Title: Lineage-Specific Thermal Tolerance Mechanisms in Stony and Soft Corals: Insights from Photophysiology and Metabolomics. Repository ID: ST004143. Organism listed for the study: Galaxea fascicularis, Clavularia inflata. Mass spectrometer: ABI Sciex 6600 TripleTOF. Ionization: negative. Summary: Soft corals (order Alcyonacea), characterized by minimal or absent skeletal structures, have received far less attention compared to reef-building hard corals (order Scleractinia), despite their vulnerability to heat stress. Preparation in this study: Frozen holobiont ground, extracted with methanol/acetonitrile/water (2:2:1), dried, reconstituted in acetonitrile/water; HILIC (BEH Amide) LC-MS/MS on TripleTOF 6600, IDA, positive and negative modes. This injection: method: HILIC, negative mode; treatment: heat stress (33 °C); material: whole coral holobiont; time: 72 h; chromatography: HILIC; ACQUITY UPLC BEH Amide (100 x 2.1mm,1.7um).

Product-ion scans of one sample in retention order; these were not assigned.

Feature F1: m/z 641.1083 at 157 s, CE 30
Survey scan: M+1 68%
605.1553 9999

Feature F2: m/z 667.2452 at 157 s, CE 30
503.1614 402; 531.1664 9999; 607.1815 5576

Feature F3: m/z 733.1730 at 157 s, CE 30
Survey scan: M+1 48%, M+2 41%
122.9738 494; 124.9911 9999; 531.1835 899; 607.1713 1098; 673.1387 434

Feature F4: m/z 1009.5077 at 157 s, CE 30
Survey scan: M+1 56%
959.3638 70; 971.4545 213; 971.5350 780; 973.5344 851; 973.5592 248; 1009.5112 9999

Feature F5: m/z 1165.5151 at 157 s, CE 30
555.2786 9999; 555.2985 2087; 556.2828 6237; 557.2859 4418

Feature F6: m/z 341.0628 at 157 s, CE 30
69.0338 2315; 71.0130 7045; 97.0314 6865; 113.0293 7406; 115.0358 1494; 115.0433 2988; 143.0394 9999; 161.0460 1769; 239.0644 8617; 287.0860 2361

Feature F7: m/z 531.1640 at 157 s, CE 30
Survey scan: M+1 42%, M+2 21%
255.2382 414; 256.2361 1152; 279.2370 96; 451.1907 122; 480.2989 378; 481.2941 126; 481.3162 1767; 481.3373 253; 495.2161 1025; 495.2427 384; 531.1702 9999

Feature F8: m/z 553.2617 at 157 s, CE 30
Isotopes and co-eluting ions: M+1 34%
146.8695 142; 225.0076 176; 553.2648 9999

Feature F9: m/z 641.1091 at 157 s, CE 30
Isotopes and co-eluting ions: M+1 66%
130.8854 1163; 605.1635 9999

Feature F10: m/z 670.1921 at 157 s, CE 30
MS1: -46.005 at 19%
61.9892 1576; 532.1479 644; 532.1722 644; 533.1558 1933; 533.1906 2256; 534.1600 6201; 534.1792 3535; 534.2095 430; 537.2115 431; 565.2068 442; 566.1747 1107; 610.1821 9999; 610.2305 1149; 618.4075 463; 620.4332 464; 634.1330 937; 670.1825 1927

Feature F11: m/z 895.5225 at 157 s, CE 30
895.5076 9999

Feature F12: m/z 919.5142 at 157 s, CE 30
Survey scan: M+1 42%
655.3242 58; 673.3386 53; 883.5493 95; 919.5164 9999

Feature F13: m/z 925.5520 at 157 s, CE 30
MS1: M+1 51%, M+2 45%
887.5507 51; 889.5938 95; 922.5981 56; 923.5366 245; 925.5565 9999

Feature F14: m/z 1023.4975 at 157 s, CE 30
415.1294 735; 925.5245 732; 925.5550 6406; 985.5193 1133; 1023.5017 9999

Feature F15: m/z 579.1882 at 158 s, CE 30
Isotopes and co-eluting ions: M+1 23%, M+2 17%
156.9085 430; 210.9413 997; 212.9455 1001; 214.9556 1006; 255.2333 1371; 284.9802 1304; 286.9743 3635; 302.9748 597; 302.9908 1643; 303.9881 898; 304.9860 7494; 449.2122 727; 483.2551 1886; 505.2338 1929; 541.2150 5790; 543.2003 9999

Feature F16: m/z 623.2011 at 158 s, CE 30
254.9517 853; 358.9908 4049; 408.9850 3241; 547.1388 9999; 585.1924 1293; 587.2025 9064

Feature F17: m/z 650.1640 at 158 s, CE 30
356.9782 698; 357.0087 419; 357.9811 839; 612.1699 914; 612.1952 731; 612.2237 548; 614.2385 9999; 614.2809 549

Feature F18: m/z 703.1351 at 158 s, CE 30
92.9268 498; 94.9271 6789; 94.9861 754; 125.9472 869; 531.1526 7729; 591.1440 2510; 593.1285 1886; 607.1646 5723; 607.1907 1272; 609.1252 6371; 627.0864 5171; 629.1637 1294; 665.1371 6656; 667.0965 1333; 667.1061 2666; 667.1309 9999

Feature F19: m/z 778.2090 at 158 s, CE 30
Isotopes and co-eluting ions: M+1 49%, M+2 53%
607.1823 1164; 643.1533 9999; 643.1963 568; 728.5544 408; 742.1967 412; 742.2371 618

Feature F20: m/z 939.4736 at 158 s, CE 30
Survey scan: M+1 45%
643.1619 346; 939.4840 9999

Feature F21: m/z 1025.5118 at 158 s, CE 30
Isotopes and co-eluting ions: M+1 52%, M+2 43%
275.2067 136; 297.1850 157; 315.1956 102; 397.1315 260; 397.1494 79; 415.1458 161; 673.3456 260; 713.3495 65; 818.3665 182; 971.5150 255; 971.5457 535; 971.7351 57; 989.5013 57; 989.5332 95; 1022.2321 78; 1025.5227 9999

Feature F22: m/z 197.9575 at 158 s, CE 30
42.0052 9999; 162.8416 9843

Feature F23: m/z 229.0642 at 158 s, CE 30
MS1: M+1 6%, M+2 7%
41.0091 2602; 71.0142 1711; 96.9561 9999

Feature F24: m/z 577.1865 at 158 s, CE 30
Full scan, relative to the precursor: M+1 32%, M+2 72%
210.9438 1824; 228.9501 1122; 254.9706 729; 267.0196 653; 284.9779 3950; 286.9648 580; 302.9859 9999; 304.9840 4585; 449.2091 484; 462.3064 491; 539.1907 530; 539.2297 1855; 541.2161 8232; 550.3138 937

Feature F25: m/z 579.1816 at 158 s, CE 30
212.9388 1948; 214.9528 559; 225.0049 1144; 228.9486 1731; 230.9507 2029; 267.0082 1402; 284.9796 644; 286.9761 5653; 302.9779 498; 302.9992 1660; 304.9851 9323; 505.2258 857; 505.2479 857; 529.2964 1316; 541.2106 4215; 541.2291 887; 543.2109 9999

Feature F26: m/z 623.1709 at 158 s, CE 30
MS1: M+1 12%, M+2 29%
358.9854 774; 462.9825 195; 520.1737 311; 585.1879 330; 585.2109 220; 587.1931 1321; 621.2040 340; 623.1749 9999

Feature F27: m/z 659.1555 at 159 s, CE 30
531.1523 2270; 531.1738 6904; 547.1346 715; 547.1602 2225; 547.1815 1113; 548.1526 636; 563.2001 1128; 579.1839 654; 607.1612 1005; 607.1862 5273; 621.1882 677; 623.1568 591; 623.1825 9999; 627.1887 511; 643.1544 8090; 659.1607 4614

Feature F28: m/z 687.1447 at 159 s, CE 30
547.1569 1622; 575.1530 6415; 607.1629 976; 607.1898 732; 637.4323 751; 649.1562 757; 651.1628 9355; 687.1492 9999

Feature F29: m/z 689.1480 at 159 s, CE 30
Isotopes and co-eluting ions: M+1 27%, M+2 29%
575.1552 5707; 577.1442 6098; 651.1638 8505; 653.1453 811; 653.1729 2434; 653.2044 4057; 689.1414 9999

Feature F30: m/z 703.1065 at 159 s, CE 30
94.9248 3396; 593.1353 5659; 667.1090 9999; 703.0983 8212

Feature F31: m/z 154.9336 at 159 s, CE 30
59.0146 9999; 76.9698 1057

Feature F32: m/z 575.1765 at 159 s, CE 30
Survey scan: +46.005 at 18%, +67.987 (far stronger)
210.9471 752; 267.0147 693; 284.9837 676; 302.9889 9999; 503.2168 633; 525.3715 539; 539.1925 601; 539.2328 1367

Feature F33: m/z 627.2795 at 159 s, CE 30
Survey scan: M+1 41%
355.9740 65; 559.2258 58; 627.2850 9999

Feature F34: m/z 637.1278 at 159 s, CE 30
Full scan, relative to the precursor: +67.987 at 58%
362.9332 555; 531.1635 503; 547.3299 1704; 555.2864 1373; 599.1347 1069; 599.1690 3208; 599.1938 1426; 601.1113 1071; 601.1589 9999; 637.1199 4228

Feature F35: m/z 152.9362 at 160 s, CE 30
59.0166 7358; 108.9485 9999

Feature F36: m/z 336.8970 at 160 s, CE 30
59.0134 1853; 138.9883 1422; 144.8732 5805; 146.8692 4384; 255.0034 5781; 274.8745 9999; 274.8955 3999; 318.8674 6459; 318.9037 4309

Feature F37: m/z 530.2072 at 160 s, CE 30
255.2318 6640; 480.3113 9999; 494.2238 2617

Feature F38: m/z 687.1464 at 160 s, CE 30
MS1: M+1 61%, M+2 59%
480.3220 1406; 575.1382 2307; 575.1611 9999; 619.3787 798; 651.1470 4909; 651.1644 818; 651.1895 1637; 687.1364 2522; 687.1545 5883

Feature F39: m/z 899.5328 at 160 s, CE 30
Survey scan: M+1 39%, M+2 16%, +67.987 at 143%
633.3565 150; 861.5573 1225; 899.5410 9999

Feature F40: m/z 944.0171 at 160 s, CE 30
838.0218 9999

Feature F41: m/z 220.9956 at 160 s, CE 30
59.0171 9438; 154.9237 9999; 178.9058 5058; 180.9283 3813

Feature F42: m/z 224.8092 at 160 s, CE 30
128.8922 9999; 130.8890 2303; 130.8976 3742

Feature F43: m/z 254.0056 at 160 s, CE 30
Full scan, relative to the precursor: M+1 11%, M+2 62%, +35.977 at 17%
43.0012 2330; 144.9960 4279; 175.0175 3134; 197.9617 9999; 199.9478 8373

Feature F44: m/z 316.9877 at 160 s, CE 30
146.8658 9379; 260.9247 9999

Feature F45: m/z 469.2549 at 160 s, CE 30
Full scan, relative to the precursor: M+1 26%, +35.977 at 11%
152.9977 4672; 241.2212 9774; 241.2484 1955; 469.2484 9999

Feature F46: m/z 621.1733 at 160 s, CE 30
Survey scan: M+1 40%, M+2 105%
356.9845 1617; 506.3012 811; 547.3447 1265; 585.1354 1089; 585.1900 9999

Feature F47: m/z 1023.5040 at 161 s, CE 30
415.1279 645; 1023.5168 9999

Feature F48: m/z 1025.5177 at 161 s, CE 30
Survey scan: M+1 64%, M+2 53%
275.1918 102; 289.1801 137; 297.1877 159; 315.1995 143; 397.1443 199; 415.1368 102; 695.3239 81; 971.5286 419; 989.5239 97; 989.5659 73; 1007.4892 122; 1025.5248 9999

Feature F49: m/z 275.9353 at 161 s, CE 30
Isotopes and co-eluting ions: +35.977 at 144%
92.9321 1200; 214.9166 608; 239.9088 1285; 257.9277 9999

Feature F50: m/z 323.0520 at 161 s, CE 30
85.0275 4226; 128.8922 8324; 146.8614 9999

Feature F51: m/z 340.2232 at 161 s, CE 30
168.0750 8070; 258.0009 9999
